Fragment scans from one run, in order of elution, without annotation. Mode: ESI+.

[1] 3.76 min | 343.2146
msms <- data.frame(mass = c(81.0355, 91.0219, 119.0577, 121.0726, 133.0739, 157.0785, 159.0910, 199.0999, 341.1985, 343.2141),
  int = c(0.09, 0.07, 0.07, 0.08, 0.08, 0.07, 0.09, 0.07, 0.17, 1.00))

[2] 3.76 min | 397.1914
msms <- data.frame(mass = c(119.0572, 121.0733, 133.0750, 169.0777, 171.0927, 337.1682, 339.1814, 355.1784, 381.1971, 397.1902),
  int = c(0.19, 0.17, 0.28, 0.19, 0.23, 0.66, 0.78, 0.17, 0.25, 1.00))

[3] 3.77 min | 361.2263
msms <- data.frame(mass = c(93.0374, 105.0389, 107.0550, 119.0567, 133.0736, 145.0752, 161.1080, 315.1812, 359.2098, 361.2263),
  int = c(0.30, 0.35, 0.30, 0.33, 0.50, 0.32, 0.32, 1.00, 0.86, 0.87))

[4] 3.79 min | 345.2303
msms <- data.frame(mass = c(107.0553, 119.0569, 133.0741, 145.0746, 147.0904, 161.1084, 269.2142, 304.2513, 343.2137, 345.2299),
  int = c(0.18, 0.13, 0.10, 0.11, 0.14, 0.10, 0.10, 0.12, 0.94, 1.00))

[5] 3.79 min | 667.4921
msms <- data.frame(mass = c(291.1429, 341.1997, 342.2032, 343.2148, 344.2180, 345.2301, 346.2336, 347.2394, 363.2409, 665.4747),
  int = c(0.01, 0.02, 0.02, 0.34, 0.09, 1.00, 0.23, 0.03, 0.01, 0.02))

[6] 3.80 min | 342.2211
msms <- data.frame(mass = c(105.0394, 107.0532, 119.0577, 135.0905, 161.1073, 181.0840, 190.0910, 199.0976, 333.2184, 340.1855),
  int = c(0.55, 0.57, 0.56, 0.50, 0.73, 0.58, 0.79, 0.65, 1.00, 0.86))

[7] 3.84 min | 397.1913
msms <- data.frame(mass = c(112.0831, 319.1554, 321.1729, 337.1675, 339.1855, 340.1816, 357.1968, 379.1815, 381.1956, 397.1913),
  int = c(0.22, 0.47, 0.37, 0.37, 0.62, 0.23, 0.19, 0.48, 1.00, 0.90))

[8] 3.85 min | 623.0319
msms <- data.frame(mass = c(393.9635, 413.9691, 415.9662, 455.9831, 475.9895, 477.9852, 540.0036, 541.0052, 558.0161, 623.0320),
  int = c(0.15, 0.10, 0.11, 0.16, 0.17, 0.35, 0.81, 0.09, 0.27, 1.00))

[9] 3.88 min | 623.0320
msms <- data.frame(mass = c(331.9441, 393.9655, 413.9696, 415.9676, 455.9839, 475.9893, 477.9868, 540.0043, 558.0137, 623.0322),
  int = c(0.09, 0.14, 0.09, 0.11, 0.14, 0.16, 0.27, 0.76, 0.24, 1.00))

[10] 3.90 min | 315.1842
msms <- data.frame(mass = c(105.0390, 119.0565, 131.0582, 133.0740, 143.0596, 145.0752, 157.0769, 159.0928, 171.0940, 185.1110),
  int = c(0.74, 0.92, 0.72, 0.77, 0.88, 1.00, 0.92, 0.69, 0.85, 0.66))

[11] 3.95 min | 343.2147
msms <- data.frame(mass = c(131.0573, 145.0745, 155.0615, 156.0116, 169.0788, 183.0968, 197.1143, 207.0991, 341.1990, 343.2146),
  int = c(0.05, 0.04, 0.05, 0.04, 0.05, 0.05, 0.04, 0.04, 0.10, 1.00))

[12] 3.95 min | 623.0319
msms <- data.frame(mass = c(331.9431, 393.9631, 413.9691, 415.9654, 455.9832, 475.9877, 477.9855, 540.0033, 558.0142, 623.0314),
  int = c(0.08, 0.16, 0.10, 0.11, 0.16, 0.17, 0.29, 0.80, 0.24, 1.00))

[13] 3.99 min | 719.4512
msms <- data.frame(mass = c(339.1829, 341.1997, 343.2142, 344.2168, 397.1910, 399.2078, 400.2108, 401.2214, 403.2393, 404.2423),
  int = c(0.12, 0.14, 0.62, 0.14, 0.21, 1.00, 0.28, 0.17, 0.35, 0.06))

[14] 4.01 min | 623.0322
msms <- data.frame(mass = c(331.9438, 393.9626, 413.9720, 415.9681, 455.9838, 475.9899, 477.9843, 540.0034, 558.0145, 623.0319),
  int = c(0.09, 0.18, 0.11, 0.11, 0.15, 0.20, 0.35, 0.85, 0.30, 1.00))

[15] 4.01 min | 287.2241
msms <- data.frame(mass = c(105.0389, 107.0550, 119.0565, 133.0744, 145.0752, 147.0905, 157.0771, 159.0933, 171.0932, 173.1091),
  int = c(0.77, 0.90, 1.00, 0.84, 0.97, 0.89, 0.71, 0.88, 0.76, 0.59))

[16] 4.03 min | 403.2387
msms <- data.frame(mass = c(119.0574, 145.0754, 159.0925, 175.1270, 341.1970, 343.2133, 344.2185, 359.1820, 401.2233, 403.2384),
  int = c(0.06, 0.08, 0.05, 0.05, 0.21, 0.59, 0.18, 0.06, 0.42, 1.00))

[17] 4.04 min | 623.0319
msms <- data.frame(mass = c(393.9650, 413.9695, 415.9656, 455.9830, 475.9904, 477.9854, 540.0036, 541.0021, 558.0153, 623.0317),
  int = c(0.15, 0.12, 0.10, 0.14, 0.18, 0.30, 0.78, 0.09, 0.24, 1.00))

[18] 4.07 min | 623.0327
msms <- data.frame(mass = c(393.9624, 413.9697, 415.9668, 455.9838, 475.9895, 477.9862, 540.0040, 541.0071, 558.0154, 623.0317),
  int = c(0.15, 0.10, 0.10, 0.14, 0.16, 0.28, 0.80, 0.10, 0.26, 1.00))

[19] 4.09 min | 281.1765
msms <- data.frame(mass = c(141.0429, 143.0582, 155.0604, 169.0790, 181.0781, 183.0952, 211.1270, 221.1128, 263.1638, 281.1757),
  int = c(0.25, 0.27, 0.37, 0.52, 0.29, 1.00, 0.28, 0.31, 0.31, 0.58))

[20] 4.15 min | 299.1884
msms <- data.frame(mass = c(105.0394, 107.0555, 119.0564, 145.0748, 157.0775, 169.0784, 183.0953, 197.1115, 253.1801, 299.1875),
  int = c(0.67, 0.60, 0.54, 0.84, 0.63, 1.00, 0.66, 0.62, 0.92, 0.66))

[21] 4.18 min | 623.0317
msms <- data.frame(mass = c(331.9427, 393.9642, 413.9716, 415.9656, 455.9827, 475.9894, 477.9840, 540.0040, 558.0157, 623.0321),
  int = c(0.11, 0.16, 0.12, 0.12, 0.17, 0.17, 0.32, 0.82, 0.28, 1.00))

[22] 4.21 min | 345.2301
msms <- data.frame(mass = c(81.0343, 93.0359, 105.0392, 107.0560, 109.0701, 133.0753, 147.0900, 159.0928, 343.2148, 345.2294),
  int = c(0.05, 0.07, 0.06, 0.07, 0.05, 0.06, 0.06, 0.06, 0.19, 1.00))

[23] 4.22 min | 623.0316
msms <- data.frame(mass = c(331.9427, 393.9633, 413.9703, 415.9660, 455.9820, 475.9893, 477.9851, 540.0038, 558.0145, 623.0323),
  int = c(0.09, 0.15, 0.12, 0.11, 0.11, 0.16, 0.31, 0.78, 0.23, 1.00))

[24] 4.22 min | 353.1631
msms <- data.frame(mass = c(95.0534, 105.0406, 107.0551, 123.0516, 131.0582, 133.0745, 147.0916, 171.0942, 173.1109, 353.1621),
  int = c(0.08, 0.09, 0.10, 0.08, 0.08, 0.09, 0.08, 0.08, 0.09, 1.00))

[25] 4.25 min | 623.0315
msms <- data.frame(mass = c(393.9634, 413.9709, 415.9657, 455.9839, 475.9901, 477.9857, 540.0036, 541.0085, 558.0154, 623.0322),
  int = c(0.17, 0.10, 0.11, 0.15, 0.19, 0.33, 0.86, 0.10, 0.27, 1.00))

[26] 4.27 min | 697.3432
msms <- data.frame(mass = c(339.1835, 343.2131, 357.1456, 381.1954, 397.1909, 399.2113, 535.2879, 536.2908, 695.3263, 697.3437),
  int = c(0.08, 0.03, 0.04, 0.05, 0.07, 0.04, 0.14, 0.05, 0.04, 1.00))

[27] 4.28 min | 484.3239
msms <- data.frame(mass = c(72.9927, 86.0597, 104.0762, 132.0747, 133.0753, 178.0850, 367.1773, 405.1926, 427.2061, 484.3226),
  int = c(0.05, 0.05, 1.00, 0.24, 0.05, 0.21, 0.05, 0.07, 0.06, 0.99))

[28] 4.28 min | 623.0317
msms <- data.frame(mass = c(393.9641, 413.9705, 415.9645, 455.9842, 475.9889, 477.9850, 540.0047, 541.0052, 558.0156, 623.0320),
  int = c(0.18, 0.10, 0.08, 0.14, 0.16, 0.27, 0.72, 0.09, 0.26, 1.00))

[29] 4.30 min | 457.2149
msms <- data.frame(mass = c(159.0911, 335.1557, 337.1692, 395.1762, 397.1919, 398.1933, 399.2059, 401.2265, 455.1978, 457.2171),
  int = c(0.07, 0.08, 0.30, 0.22, 1.00, 0.19, 0.12, 0.13, 0.18, 0.33))

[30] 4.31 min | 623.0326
msms <- data.frame(mass = c(393.9634, 413.9723, 415.9647, 455.9839, 475.9891, 477.9843, 540.0040, 541.0078, 558.0156, 623.0320),
  int = c(0.16, 0.09, 0.10, 0.14, 0.17, 0.27, 0.76, 0.09, 0.26, 1.00))

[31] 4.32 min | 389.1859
msms <- data.frame(mass = c(119.0572, 129.0423, 131.0595, 145.0771, 155.0621, 313.1669, 331.1806, 387.1665, 387.2062, 389.1855),
  int = c(0.07, 0.06, 0.11, 0.12, 0.13, 0.08, 0.07, 0.08, 0.24, 1.00))

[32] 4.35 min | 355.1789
msms <- data.frame(mass = c(93.0392, 105.0390, 121.0347, 133.0762, 135.0899, 142.0517, 157.0778, 181.0790, 353.1629, 355.1792),
  int = c(0.02, 0.04, 0.03, 0.02, 0.04, 0.02, 0.02, 0.03, 0.02, 1.00))

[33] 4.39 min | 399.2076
msms <- data.frame(mass = c(311.1569, 321.1707, 329.1669, 339.1826, 340.1850, 341.1985, 355.1460, 373.1621, 381.1953, 399.2062),
  int = c(0.15, 0.09, 0.25, 1.00, 0.21, 0.11, 0.09, 0.14, 0.16, 0.47))

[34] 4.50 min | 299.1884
msms <- data.frame(mass = c(131.0584, 145.0761, 157.0766, 159.0923, 169.0782, 183.0952, 197.1118, 215.1249, 253.1801, 299.1874),
  int = c(0.93, 0.88, 0.93, 0.80, 0.80, 1.00, 0.75, 0.73, 0.84, 0.78))

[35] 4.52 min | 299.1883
msms <- data.frame(mass = c(133.0749, 143.0591, 145.0746, 157.0768, 159.0938, 169.0787, 183.0950, 197.1125, 253.1808, 299.1885),
  int = c(0.72, 0.69, 0.65, 0.90, 0.74, 0.74, 1.00, 0.75, 0.74, 0.89))

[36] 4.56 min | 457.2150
msms <- data.frame(mass = c(163.0523, 175.0905, 207.0801, 293.1747, 337.1671, 338.1700, 397.1915, 398.1935, 399.2022, 457.2153),
  int = c(0.06, 0.06, 0.04, 0.05, 0.79, 0.19, 1.00, 0.22, 0.07, 0.69))

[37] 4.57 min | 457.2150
msms <- data.frame(mass = c(151.0498, 175.0925, 193.1026, 291.1801, 337.1658, 338.1713, 397.1917, 398.1939, 399.1952, 457.2154),
  int = c(0.04, 0.06, 0.05, 0.05, 0.42, 0.14, 0.70, 0.19, 0.04, 1.00))

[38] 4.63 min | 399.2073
msms <- data.frame(mass = c(98.9430, 105.0385, 145.0756, 339.1830, 340.1864, 355.1488, 373.1618, 391.1722, 397.1924, 399.2075),
  int = c(0.02, 0.02, 0.03, 0.48, 0.10, 0.03, 0.02, 0.03, 0.02, 1.00))

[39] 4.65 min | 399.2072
msms <- data.frame(mass = c(107.0546, 119.0561, 143.0600, 145.0765, 339.1830, 340.1864, 341.1967, 391.1701, 397.1938, 399.2068),
  int = c(0.02, 0.03, 0.02, 0.04, 0.62, 0.12, 0.05, 0.03, 0.02, 1.00))

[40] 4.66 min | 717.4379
msms <- data.frame(mass = c(339.1826, 341.1986, 342.2029, 343.2107, 355.1791, 356.1819, 387.2427, 388.2469, 399.2069, 400.2106),
  int = c(0.15, 0.73, 0.16, 0.06, 1.00, 0.17, 0.39, 0.07, 0.40, 0.10))

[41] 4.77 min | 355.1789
msms <- data.frame(mass = c(105.0385, 107.0543, 109.0677, 119.0568, 131.0551, 133.0733, 147.0915, 173.1167, 174.1138, 355.1781),
  int = c(0.01, 0.01, 0.02, 0.02, 0.02, 0.02, 0.01, 0.01, 0.01, 1.00))

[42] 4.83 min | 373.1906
msms <- data.frame(mass = c(105.0390, 107.0551, 133.0751, 145.0762, 189.0685, 197.1114, 343.1732, 371.1764, 371.2099, 373.1907),
  int = c(0.10, 0.06, 0.09, 0.11, 0.07, 0.08, 0.07, 0.13, 0.32, 1.00))

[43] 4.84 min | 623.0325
msms <- data.frame(mass = c(393.9641, 413.9698, 415.9655, 455.9834, 475.9894, 477.9854, 540.0038, 541.0061, 558.0150, 623.0316),
  int = c(0.20, 0.09, 0.10, 0.18, 0.20, 0.35, 0.84, 0.10, 0.28, 1.00))

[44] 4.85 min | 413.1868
msms <- data.frame(mass = c(119.0574, 163.0541, 169.0782, 309.1712, 335.1526, 353.1635, 354.1675, 355.1752, 371.2118, 413.1871),
  int = c(0.02, 0.02, 0.02, 0.03, 0.02, 0.65, 0.14, 0.05, 0.01, 1.00))

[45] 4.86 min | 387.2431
msms <- data.frame(mass = c(95.0527, 121.0724, 133.0745, 135.0898, 145.0770, 159.0933, 325.2043, 327.2184, 385.2268, 387.2435),
  int = c(0.25, 0.26, 0.27, 0.29, 0.26, 0.31, 0.56, 1.00, 0.77, 0.81))

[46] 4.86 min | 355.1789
msms <- data.frame(mass = c(105.0403, 133.0742, 135.0913, 137.0310, 143.0596, 149.1108, 159.0919, 183.0977, 353.1978, 355.1776),
  int = c(0.04, 0.04, 0.04, 0.03, 0.05, 0.04, 0.05, 0.05, 0.06, 1.00))

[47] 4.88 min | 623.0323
msms <- data.frame(mass = c(393.9638, 413.9713, 415.9668, 455.9841, 475.9898, 477.9856, 540.0041, 541.0064, 558.0146, 623.0325),
  int = c(0.14, 0.10, 0.10, 0.12, 0.16, 0.31, 0.72, 0.08, 0.24, 1.00))

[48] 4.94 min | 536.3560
msms <- data.frame(mass = c(72.9929, 86.0631, 104.0757, 105.0791, 132.0753, 133.0776, 178.0855, 252.1340, 350.2902, 536.3555),
  int = c(0.01, 0.02, 0.75, 0.02, 0.22, 0.02, 0.10, 0.02, 0.01, 1.00))

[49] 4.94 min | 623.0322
msms <- data.frame(mass = c(393.9639, 413.9714, 415.9667, 455.9817, 475.9900, 477.9850, 540.0042, 541.0070, 558.0146, 623.0323),
  int = c(0.20, 0.11, 0.11, 0.14, 0.15, 0.35, 0.75, 0.10, 0.27, 1.00))

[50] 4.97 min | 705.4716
msms <- data.frame(mass = c(339.1839, 341.1991, 342.2022, 343.2090, 345.2307, 359.2099, 387.2432, 388.2471, 389.2509),
  int = c(0.04, 1.00, 0.22, 0.04, 0.05, 0.01, 0.43, 0.11, 0.02))

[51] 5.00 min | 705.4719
msms <- data.frame(mass = c(339.1831, 340.1862, 341.1986, 342.2018, 343.2126, 344.2177, 345.2301, 387.2427, 388.2463, 389.2475),
  int = c(0.23, 0.05, 1.00, 0.23, 0.09, 0.02, 0.06, 0.58, 0.15, 0.02))

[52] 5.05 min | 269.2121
msms <- data.frame(mass = c(143.0596, 145.0753, 147.0914, 157.0767, 159.0927, 171.0941, 185.1109, 199.1284, 213.1453, 269.2123),
  int = c(0.53, 0.49, 0.51, 0.88, 0.56, 0.73, 0.61, 0.61, 0.79, 1.00))

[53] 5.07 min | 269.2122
msms <- data.frame(mass = c(105.0387, 145.0751, 147.0924, 157.0774, 159.0931, 171.0939, 185.1108, 199.1281, 213.1458, 269.2126),
  int = c(0.56, 0.52, 0.54, 1.00, 0.58, 0.64, 0.66, 0.62, 0.82, 1.00))

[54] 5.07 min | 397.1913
msms <- data.frame(mass = c(133.0739, 151.0508, 327.2195, 328.2230, 337.1674, 338.1703, 339.1820, 355.1856, 395.1801, 397.1909),
  int = c(0.02, 0.02, 0.05, 0.02, 0.34, 0.06, 0.06, 0.02, 0.02, 1.00))

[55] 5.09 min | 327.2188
msms <- data.frame(mass = c(105.0384, 119.0565, 133.0739, 145.0767, 147.0914, 157.0773, 159.0923, 199.1269, 269.2114, 327.2189),
  int = c(0.13, 0.12, 0.13, 0.13, 0.16, 0.13, 0.14, 0.13, 0.13, 1.00))

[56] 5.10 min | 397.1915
msms <- data.frame(mass = c(145.0770, 147.0906, 151.0511, 183.0944, 337.1673, 338.1692, 339.1826, 355.1756, 357.1908, 397.1906),
  int = c(0.11, 0.11, 0.14, 0.11, 0.91, 0.17, 0.66, 0.10, 0.10, 1.00))

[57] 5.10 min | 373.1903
msms <- data.frame(mass = c(84.9942, 143.0586, 145.0749, 203.0486, 277.1274, 305.1260, 355.1816, 357.1960, 371.2094, 373.1891),
  int = c(0.54, 0.19, 0.20, 0.27, 0.72, 0.29, 0.25, 0.28, 0.87, 1.00))

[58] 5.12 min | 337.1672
msms <- data.frame(mass = c(95.0546, 109.0706, 111.0495, 119.0550, 121.0724, 135.0905, 145.0770, 159.0915, 197.1146, 337.1663),
  int = c(0.03, 0.04, 0.04, 0.04, 0.03, 0.04, 0.04, 0.05, 0.03, 1.00))

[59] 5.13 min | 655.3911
msms <- data.frame(mass = c(95.0533, 239.2206, 291.1827, 313.2617, 314.2653, 331.2731, 337.1688, 339.1837, 341.1988, 347.1635),
  int = c(0.07, 0.55, 0.21, 1.00, 0.21, 0.14, 0.18, 0.23, 0.22, 0.10))

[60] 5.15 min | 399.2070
msms <- data.frame(mass = c(115.0565, 119.0570, 337.1675, 338.1679, 339.1835, 340.1861, 341.1952, 357.1925, 397.1914, 399.2065),
  int = c(0.02, 0.01, 0.04, 0.01, 0.14, 0.03, 0.02, 0.01, 0.12, 1.00))

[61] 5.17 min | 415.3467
msms <- data.frame(mass = c(70.0282, 115.0571, 116.0415, 133.0705, 141.0401, 379.3235, 380.3102, 397.3351, 398.3215, 415.3453),
  int = c(0.17, 1.00, 0.38, 0.09, 0.07, 0.09, 0.11, 0.07, 0.09, 0.07))

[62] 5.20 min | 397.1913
msms <- data.frame(mass = c(121.0735, 133.0745, 145.0752, 293.1740, 337.1671, 338.1718, 339.1814, 340.1887, 355.1773, 397.1911),
  int = c(0.01, 0.01, 0.01, 0.01, 0.26, 0.04, 0.06, 0.01, 0.02, 1.00))

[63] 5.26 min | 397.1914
msms <- data.frame(mass = c(107.0555, 117.0409, 119.0571, 135.0531, 163.0523, 175.0531, 337.1669, 338.1703, 339.1786, 397.1906),
  int = c(0.05, 0.07, 0.10, 0.12, 0.09, 0.04, 1.00, 0.18, 0.06, 0.13))

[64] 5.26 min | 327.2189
msms <- data.frame(mass = c(105.0392, 107.0553, 119.0569, 121.0727, 135.0887, 147.0912, 159.0927, 164.1209, 288.2564, 327.2186),
  int = c(0.10, 0.10, 0.13, 0.08, 0.10, 0.15, 0.09, 0.08, 0.11, 1.00))

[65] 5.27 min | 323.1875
msms <- data.frame(mass = c(81.0349, 95.0529, 105.0384, 133.0744, 135.0545, 135.0901, 147.0911, 157.0770, 159.0926, 323.1870),
  int = c(0.03, 0.03, 0.03, 0.03, 0.03, 0.03, 0.03, 0.04, 0.03, 1.00))

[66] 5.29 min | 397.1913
msms <- data.frame(mass = c(117.0389, 133.0728, 185.1115, 327.2186, 337.1660, 338.1689, 339.1845, 340.1840, 355.1760, 397.1913),
  int = c(0.14, 0.13, 0.09, 0.23, 0.99, 0.18, 1.00, 0.23, 0.09, 0.43))

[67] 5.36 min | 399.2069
msms <- data.frame(mass = c(105.0399, 121.0729, 337.1673, 339.1830, 340.1867, 341.1916, 357.1940, 397.1907, 399.2069),
  int = c(0.01, 0.01, 0.01, 0.26, 0.05, 0.01, 0.01, 0.02, 1.00))

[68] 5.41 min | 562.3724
msms <- data.frame(mass = c(72.9923, 86.0626, 104.0759, 105.0792, 132.0748, 133.0777, 252.1289, 562.3722),
  int = c(0.01, 0.02, 0.65, 0.04, 0.22, 0.02, 0.01, 1.00))

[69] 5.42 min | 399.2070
msms <- data.frame(mass = c(131.0577, 147.0909, 337.1679, 338.1710, 339.1833, 340.1858, 341.1980, 357.1964, 397.1891, 399.2072),
  int = c(0.01, 0.02, 0.13, 0.05, 0.24, 0.05, 0.02, 0.01, 0.02, 1.00))

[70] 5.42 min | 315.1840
msms <- data.frame(mass = c(105.0388, 119.0566, 131.0579, 133.0743, 143.0598, 145.0753, 147.0914, 157.0770, 159.0930, 171.0938),
  int = c(0.82, 1.00, 0.73, 0.91, 0.61, 0.84, 0.62, 0.76, 0.70, 0.61))

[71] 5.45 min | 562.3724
msms <- data.frame(mass = c(86.0629, 104.0759, 105.0785, 109.0718, 132.0747, 133.0779, 178.0857, 252.1248, 337.1690, 562.3719),
  int = c(0.01, 0.56, 0.03, 0.01, 0.16, 0.01, 0.01, 0.01, 0.01, 1.00))

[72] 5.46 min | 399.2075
msms <- data.frame(mass = c(95.0545, 109.0723, 119.0563, 329.2349, 337.1685, 339.1831, 340.1878, 341.1978, 397.1885, 399.2075),
  int = c(0.02, 0.02, 0.02, 0.04, 0.08, 0.25, 0.05, 0.02, 0.02, 1.00))

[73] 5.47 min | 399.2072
msms <- data.frame(mass = c(119.0559, 131.0594, 147.0923, 211.1303, 329.2352, 337.1681, 339.1827, 340.1863, 341.1993, 399.2069),
  int = c(0.02, 0.02, 0.02, 0.02, 0.05, 0.06, 0.15, 0.06, 0.03, 1.00))

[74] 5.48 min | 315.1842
msms <- data.frame(mass = c(105.0385, 107.0546, 119.0562, 131.0577, 133.0745, 145.0751, 147.0909, 159.0931, 169.0771, 183.0944),
  int = c(1.00, 0.60, 0.94, 0.63, 0.71, 0.85, 0.79, 0.76, 0.57, 0.61))

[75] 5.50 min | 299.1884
msms <- data.frame(mass = c(105.0388, 119.0561, 131.0579, 133.0738, 143.0602, 157.0769, 159.0936, 169.0785, 183.0956, 253.1796),
  int = c(0.47, 0.52, 0.49, 0.61, 0.63, 1.00, 0.46, 0.65, 0.55, 0.56))

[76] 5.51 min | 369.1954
msms <- data.frame(mass = c(105.0387, 121.0364, 121.0718, 122.0403, 133.0741, 147.0932, 179.1213, 329.2370, 349.2651, 369.1938),
  int = c(0.10, 1.00, 0.08, 0.08, 0.09, 0.10, 0.11, 0.13, 0.10, 0.56))

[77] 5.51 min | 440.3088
msms <- data.frame(mass = c(98.9520, 266.2693, 284.2821, 321.1696, 374.2956, 376.3135, 381.1960, 382.2006, 438.2949, 440.3085),
  int = c(0.20, 0.41, 0.18, 0.19, 0.17, 0.14, 1.00, 0.25, 0.21, 0.17))

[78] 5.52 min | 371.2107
msms <- data.frame(mass = c(91.0206, 103.0221, 109.0712, 119.0579, 121.0361, 121.0728, 122.0415, 329.2344, 369.1922, 371.2106),
  int = c(0.05, 0.03, 0.03, 0.03, 0.24, 0.02, 0.05, 0.07, 0.14, 1.00))

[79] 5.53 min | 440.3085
msms <- data.frame(mass = c(154.9850, 266.2698, 267.2735, 284.2815, 285.2851, 321.1706, 364.2535, 381.1964, 383.2108, 438.2957),
  int = c(0.06, 1.00, 0.22, 0.25, 0.06, 0.04, 0.07, 0.16, 0.04, 0.07))

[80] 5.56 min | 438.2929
msms <- data.frame(mass = c(104.0758, 180.9346, 184.0522, 198.9472, 266.2705, 267.2736, 284.2827, 321.1725, 381.1957, 438.2894),
  int = c(0.22, 0.12, 0.14, 0.08, 1.00, 0.20, 0.20, 0.18, 0.40, 0.08))

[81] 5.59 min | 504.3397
msms <- data.frame(mass = c(86.0621, 104.0759, 146.9570, 184.0516, 401.2332, 443.2500, 445.2635, 446.2667, 447.2748, 504.3391),
  int = c(0.04, 0.21, 0.08, 0.01, 0.02, 0.02, 1.00, 0.25, 0.03, 0.12))

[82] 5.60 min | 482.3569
msms <- data.frame(mass = c(86.0626, 98.9520, 104.0760, 105.0793, 124.9717, 166.0402, 181.0046, 184.0522, 185.0554, 482.3559),
  int = c(0.14, 0.02, 1.00, 0.07, 0.28, 0.05, 0.02, 0.90, 0.05, 0.50))

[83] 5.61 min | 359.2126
msms <- data.frame(mass = c(119.0567, 131.0588, 133.0740, 145.0754, 157.0771, 159.0936, 169.0785, 183.0954, 197.1122, 253.1791),
  int = c(0.74, 0.71, 0.71, 1.00, 0.71, 0.82, 0.70, 0.75, 0.80, 0.87))

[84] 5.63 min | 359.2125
msms <- data.frame(mass = c(105.0391, 119.0565, 131.0584, 133.0743, 145.0756, 157.0773, 159.0931, 183.0951, 197.1125, 253.1795),
  int = c(0.78, 0.72, 0.74, 0.75, 0.95, 0.85, 0.95, 0.83, 1.00, 0.70))

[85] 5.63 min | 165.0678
msms <- data.frame(mass = c(79.0190, 81.0356, 84.9254, 91.0210, 107.0191, 119.0570, 121.0359, 122.0436, 137.0698, 165.0683),
  int = c(0.35, 0.17, 0.32, 0.35, 0.79, 0.47, 0.29, 1.00, 0.60, 0.56))

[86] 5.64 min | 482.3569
msms <- data.frame(mass = c(86.0631, 104.0758, 105.0797, 124.9717, 166.0395, 184.0522, 185.0562, 366.2289, 480.3400, 482.3564),
  int = c(0.11, 1.00, 0.05, 0.25, 0.04, 0.89, 0.06, 0.04, 0.03, 0.57))

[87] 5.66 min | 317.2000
msms <- data.frame(mass = c(105.0388, 131.0580, 133.0737, 143.0596, 145.0753, 157.0768, 159.0933, 161.0724, 175.0898, 317.1996),
  int = c(0.91, 0.82, 0.82, 0.72, 0.95, 0.84, 0.87, 0.71, 0.74, 1.00))

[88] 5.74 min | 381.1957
msms <- data.frame(mass = c(105.0386, 119.0567, 133.0742, 145.0758, 159.0929, 197.1129, 321.1714, 322.1754, 339.1830, 381.1955),
  int = c(0.16, 0.17, 0.22, 0.18, 0.15, 0.13, 0.82, 0.12, 0.12, 1.00))

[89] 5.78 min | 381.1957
msms <- data.frame(mass = c(105.0390, 119.0566, 131.0581, 133.0752, 145.0747, 157.0768, 321.1712, 322.1758, 339.1820, 381.1952),
  int = c(0.20, 0.18, 0.19, 0.25, 0.18, 0.17, 1.00, 0.17, 0.22, 0.92))

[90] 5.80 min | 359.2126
msms <- data.frame(mass = c(131.0585, 133.0739, 145.0753, 157.0775, 159.0927, 169.0781, 183.0952, 197.1127, 243.1216, 253.1799),
  int = c(0.69, 1.00, 0.82, 0.70, 0.88, 0.62, 0.72, 0.96, 0.81, 0.88))

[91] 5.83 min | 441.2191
msms <- data.frame(mass = c(119.0562, 135.0895, 147.0909, 159.0927, 321.1709, 322.1753, 381.1951, 382.1988, 383.2034, 441.2195),
  int = c(0.02, 0.02, 0.02, 0.02, 0.14, 0.03, 1.00, 0.25, 0.03, 0.03))

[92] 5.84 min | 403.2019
msms <- data.frame(mass = c(145.0736, 233.0603, 251.1123, 283.2505, 284.2528, 329.1595, 371.1731, 372.1798, 401.2229, 403.2044),
  int = c(0.12, 0.15, 0.12, 0.53, 0.12, 0.21, 1.00, 0.16, 0.15, 0.43))

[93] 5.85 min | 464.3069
msms <- data.frame(mass = c(82.0311, 292.2871, 293.2909, 294.2904, 310.2981, 311.3017, 390.2685, 391.2742, 446.2983, 464.3084),
  int = c(0.07, 1.00, 0.30, 0.03, 0.59, 0.16, 0.19, 0.05, 0.10, 0.17))

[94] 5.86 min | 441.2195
msms <- data.frame(mass = c(119.0555, 131.0582, 135.0902, 147.0917, 321.1720, 322.1772, 381.1960, 382.1993, 383.2042, 441.2184),
  int = c(0.03, 0.02, 0.03, 0.03, 0.16, 0.03, 1.00, 0.23, 0.04, 0.03))

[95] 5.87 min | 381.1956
msms <- data.frame(mass = c(119.0570, 131.0579, 133.0739, 145.0761, 159.0936, 171.0950, 183.0937, 197.1118, 321.1712, 381.1962),
  int = c(0.14, 0.17, 0.21, 0.28, 0.17, 0.14, 0.16, 0.15, 0.52, 1.00))

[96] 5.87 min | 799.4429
msms <- data.frame(mass = c(184.0518, 185.0560, 321.1714, 381.1961, 382.1975, 383.2079, 441.2189, 442.2231, 443.2340, 481.2882),
  int = c(0.22, 0.02, 0.05, 1.00, 0.21, 0.08, 0.56, 0.15, 0.03, 0.02))

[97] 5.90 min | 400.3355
msms <- data.frame(mass = c(84.9942, 85.9988, 121.0736, 144.0754, 145.0786, 239.2199, 283.2491, 341.2594, 342.2592, 400.3348),
  int = c(1.00, 0.05, 0.02, 0.14, 0.03, 0.05, 0.02, 0.22, 0.05, 0.79))

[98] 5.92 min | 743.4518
msms <- data.frame(mass = c(321.1728, 323.1873, 324.1911, 381.1969, 382.1993, 383.2115, 384.2148, 385.2261, 386.2302, 387.2416),
  int = c(0.02, 0.13, 0.03, 0.12, 0.03, 1.00, 0.24, 0.24, 0.05, 0.05))

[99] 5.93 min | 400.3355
msms <- data.frame(mass = c(84.9948, 95.0526, 107.0556, 144.0785, 157.0773, 239.2230, 339.1773, 341.1983, 341.2630, 400.3348),
  int = c(0.95, 0.10, 0.07, 0.14, 0.07, 0.07, 0.07, 0.25, 0.21, 1.00))

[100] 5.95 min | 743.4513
msms <- data.frame(mass = c(184.0515, 321.1728, 323.1874, 324.1903, 381.1959, 382.1974, 383.2112, 384.2150, 385.2236, 387.2431),
  int = c(0.03, 0.02, 0.20, 0.04, 0.12, 0.04, 1.00, 0.26, 0.08, 0.03))

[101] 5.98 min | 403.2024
msms <- data.frame(mass = c(84.9941, 143.0602, 175.0489, 341.2017, 343.2145, 344.2156, 345.1579, 345.2212, 401.2214, 403.2030),
  int = c(0.07, 0.05, 0.05, 0.05, 1.00, 0.24, 0.10, 0.06, 0.14, 0.34))

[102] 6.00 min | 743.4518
msms <- data.frame(mass = c(323.1875, 324.1912, 381.1958, 383.2115, 384.2148, 385.2200),
  int = c(0.22, 0.05, 0.03, 1.00, 0.26, 0.04))

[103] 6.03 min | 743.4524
msms <- data.frame(mass = c(184.0527, 321.1713, 323.1877, 324.1920, 381.1957, 383.2115, 384.2148, 385.2231, 386.2263, 387.2443),
  int = c(0.02, 0.02, 0.26, 0.07, 0.07, 1.00, 0.26, 0.08, 0.01, 0.02))

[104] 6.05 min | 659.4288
msms <- data.frame(mass = c(339.1821, 340.1859, 341.1979, 343.2154, 355.2171, 641.4182, 642.4294, 656.4019, 657.4104, 659.4290),
  int = c(0.05, 0.01, 0.02, 0.07, 0.02, 0.02, 0.01, 0.02, 0.04, 1.00))

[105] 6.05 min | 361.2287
msms <- data.frame(mass = c(119.0569, 133.0739, 143.0595, 145.0750, 157.0770, 159.0930, 173.1102, 185.1109, 199.1280, 255.1956),
  int = c(0.83, 0.80, 0.85, 1.00, 0.87, 0.78, 0.82, 0.89, 0.75, 0.80))

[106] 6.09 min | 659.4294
msms <- data.frame(mass = c(327.2185, 339.1845, 340.1865, 341.1974, 343.2149, 355.2154, 357.2312, 656.4018, 657.4109, 659.4278),
  int = c(0.31, 0.35, 0.23, 0.22, 0.25, 0.29, 0.35, 0.48, 0.75, 1.00))

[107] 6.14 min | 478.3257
msms <- data.frame(mass = c(96.0477, 114.0619, 194.0384, 306.3042, 307.3081, 324.3152, 325.3173, 404.2863, 460.3142, 478.3266),
  int = c(0.36, 0.22, 0.21, 1.00, 0.24, 0.87, 0.19, 0.35, 0.26, 0.46))

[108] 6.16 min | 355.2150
msms <- data.frame(mass = c(131.0585, 157.0772, 169.0770, 183.0947, 197.1116, 225.1096, 243.1217, 285.1356, 353.1998, 355.2149),
  int = c(0.08, 0.08, 0.09, 0.16, 0.17, 0.49, 0.11, 0.16, 0.20, 1.00))

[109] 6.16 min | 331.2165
msms <- data.frame(mass = c(133.0741, 145.0751, 147.0910, 159.0926, 183.0949, 197.1127, 199.1273, 253.1800, 271.1912, 272.1945),
  int = c(0.16, 0.41, 0.23, 0.63, 0.21, 0.36, 0.20, 0.75, 1.00, 0.21))

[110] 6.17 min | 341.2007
msms <- data.frame(mass = c(143.0573, 173.1113, 183.0946, 185.1091, 197.0764, 197.1093, 225.1095, 285.1348, 339.1839, 341.1997),
  int = c(0.29, 0.39, 0.50, 0.34, 0.30, 0.44, 0.94, 0.39, 0.75, 1.00))

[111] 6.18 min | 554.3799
msms <- data.frame(mass = c(86.0625, 104.0759, 124.9719, 181.0046, 184.0519, 240.0831, 258.0950, 259.0977, 520.3732, 521.3768),
  int = c(0.08, 0.47, 0.18, 0.24, 0.25, 0.50, 1.00, 0.10, 0.44, 0.13))

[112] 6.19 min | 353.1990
msms <- data.frame(mass = c(105.0381, 109.0694, 116.0406, 123.0521, 157.0781, 179.1191, 180.1234, 181.1257, 194.0754, 353.1988),
  int = c(0.01, 0.01, 0.01, 0.02, 0.01, 0.02, 0.02, 0.02, 0.01, 1.00))

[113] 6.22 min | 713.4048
msms <- data.frame(mass = c(337.1682, 339.1837, 353.1997, 354.2033, 383.2107, 385.2253, 397.1915, 398.1949, 399.1982, 713.4044),
  int = c(0.06, 0.08, 0.30, 0.06, 0.10, 0.04, 0.82, 0.18, 0.04, 1.00))

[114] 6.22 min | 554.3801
msms <- data.frame(mass = c(86.0622, 104.0768, 124.9718, 181.0042, 184.0520, 224.0869, 240.0835, 258.0948, 520.3728, 521.3772),
  int = c(0.13, 0.45, 0.21, 0.19, 0.49, 0.80, 0.59, 1.00, 0.49, 0.16))

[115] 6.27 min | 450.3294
msms <- data.frame(mass = c(126.0034, 164.0233, 165.0080, 182.0363, 280.2868, 376.2895, 377.2933, 432.3182, 433.3211, 434.3304),
  int = c(0.05, 0.05, 0.05, 0.09, 0.04, 0.26, 0.07, 1.00, 0.28, 0.08))

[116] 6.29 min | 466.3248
msms <- data.frame(mass = c(98.9524, 154.9859, 294.3032, 295.3066, 296.3102, 312.3148, 313.3179, 392.2852, 448.3137, 466.3247),
  int = c(0.02, 0.06, 1.00, 0.25, 0.02, 0.25, 0.06, 0.06, 0.05, 0.09))

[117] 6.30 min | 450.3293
msms <- data.frame(mass = c(108.9745, 119.9933, 126.0037, 164.0237, 182.0354, 376.2897, 377.2934, 432.3182, 433.3222, 434.3294),
  int = c(0.05, 0.04, 0.07, 0.07, 0.07, 0.28, 0.07, 1.00, 0.29, 0.09))

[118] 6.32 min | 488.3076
msms <- data.frame(mass = c(145.9752, 176.9703, 194.9827, 427.2510, 445.2625, 446.2661, 447.2776, 461.2279, 479.2443, 488.3078),
  int = c(0.04, 0.35, 0.06, 0.08, 1.00, 0.23, 0.07, 0.04, 0.05, 0.07))

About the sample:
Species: Sarcophyton glaucum
Instrument: maXis
Sample: setting: Short Drop-Off; latitude and longitude as deposited: 7.27 N, 134.53 E; extract: dichloromethane-methanol (1:1); strain: S. glaucum clade F; method: C18 reverse phase, ESI positive, maXis; material: soft coral crude extract
Data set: Sarcophyton coral samples from Palau
